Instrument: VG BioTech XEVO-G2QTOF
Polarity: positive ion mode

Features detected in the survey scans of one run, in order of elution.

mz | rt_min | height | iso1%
397.040 | 0.94 | 8.3e2 | -
523.182 | 0.94 | 5.8e2 | -
175.107 | 0.94 | 5.0e2 | -
223.061 | 0.94 | 4.8e2 | -
713.214 | 0.94 | 4.7e2 | -
131.031 | 0.94 | 3.6e2 | -
98.984 | 0.95 | 1.1e3 | -
363.069 | 0.95 | 9.4e2 | -
190.107 | 0.95 | 7.5e2 | -
95.049 | 0.95 | 6.7e2 | -
622.171 | 0.95 | 6.4e2 | -
133.049 | 0.95 | 5.1e2 | -
836.116 | 0.95 | 4.7e2 | -
487.168 | 0.95 | 4.7e2 | -
182.082 | 0.95 | 4.4e2 | -
158.114 | 0.95 | 3.7e2 | -
541.646 | 0.95 | 1.1e3 | -
294.004 | 0.95 | 1.0e3 | -
307.080 | 0.95 | 1.0e3 | -
101.023 | 0.95 | 6.3e2 | -
219.102 | 0.95 | 5.8e2 | -
482.112 | 0.95 | 5.1e2 | -
883.761 | 0.95 | 4.8e2 | 66
713.198 | 0.95 | 4.8e2 | -
793.221 | 0.95 | 4.3e2 | -
259.081 | 0.95 | 7.2e2 | -
253.072 | 0.95 | 5.3e2 | -
175.060 | 0.95 | 5.1e2 | -
206.102 | 0.95 | 5.1e2 | -
117.054 | 0.95 | 4.5e2 | -
263.057 | 0.95 | 3.8e2 | -
344.132 | 0.95 | 1.1e3 | -
505.177 | 0.95 | 8.3e2 | -
686.254 | 0.95 | 7.8e2 | 46
577.105 | 0.95 | 6.3e2 | -
199.062 | 0.95 | 4.6e2 | -
273.079 | 0.95 | 3.7e2 | -
143.033 | 0.95 | 3.6e2 | -
883.259 | 0.95 | 6.9e2 | 46
363.077 | 0.95 | 4.8e2 | -
194.072 | 0.95 | 3.6e2 | -
158.118 | 0.95 | 5.4e2 | -
286.091 | 0.95 | 4.1e2 | -
326.116 | 0.96 | 9.6e2 | -
256.083 | 0.96 | 9.2e2 | -
129.018 | 0.96 | 9.0e2 | -
525.670 | 0.96 | 7.9e2 | 88
271.086 | 0.96 | 6.9e2 | -
723.210 | 0.96 | 6.2e2 | -
516.195 | 0.96 | 5.6e2 | -
332.136 | 0.96 | 5.4e2 | -
339.091 | 0.96 | 4.0e2 | -
657.068 | 0.96 | 3.6e2 | -
128.070 | 0.96 | 1.0e3 | -
414.045 | 0.96 | 1.0e3 | -
337.091 | 0.96 | 9.5e2 | -
361.135 | 0.96 | 7.2e2 | -
189.040 | 0.96 | 6.4e2 | -
900.208 | 0.96 | 5.7e2 | -
187.000 | 0.96 | 5.4e2 | -
461.211 | 0.96 | 5.2e2 | -
659.186 | 0.96 | 4.6e2 | -
131.126 | 0.96 | 4.2e2 | -
355.116 | 0.96 | 4.1e2 | -
251.140 | 0.96 | 3.8e2 | -
433.016 | 0.96 | 3.8e2 | -
102.091 | 0.96 | 3.7e2 | -
128.042 | 0.96 | 1.0e3 | -
229.156 | 0.96 | 7.7e2 | -
307.084 | 0.96 | 7.6e2 | -
441.102 | 0.96 | 5.8e2 | -
783.217 | 0.96 | 4.8e2 | -
150.077 | 0.96 | 4.7e2 | -
294.010 | 0.96 | 4.6e2 | -
368.000 | 0.96 | 4.1e2 | -
652.225 | 0.96 | 4.0e2 | -
219.098 | 0.96 | 8.5e2 | -
838.127 | 0.96 | 5.6e2 | -
225.016 | 0.96 | 5.6e2 | -
491.186 | 0.96 | 3.7e2 | -
276.118 | 0.96 | 3.7e2 | -
140.994 | 0.96 | 3.6e2 | -
256.080 | 0.96 | 9.0e2 | -
181.051 | 0.96 | 5.2e2 | -
231.098 | 0.97 | 7.0e2 | -
137.059 | 0.97 | 6.5e2 | -
241.154 | 0.97 | 6.2e2 | -
526.163 | 0.97 | 5.4e2 | -
812.260 | 0.97 | 4.1e2 | -
837.141 | 0.97 | 7.6e2 | -
182.080 | 0.97 | 5.7e2 | -
836.141 | 0.97 | 4.5e2 | -
146.046 | 0.97 | 4.5e2 | -
240.110 | 0.97 | 3.9e2 | -
113.021 | 0.97 | 3.8e2 | -
397.042 | 0.97 | 8.9e2 | -
361.130 | 0.97 | 5.5e2 | -
525.661 | 0.97 | 4.5e2 | -
486.024 | 0.97 | 3.9e2 | -
247.053 | 0.97 | 3.7e2 | -
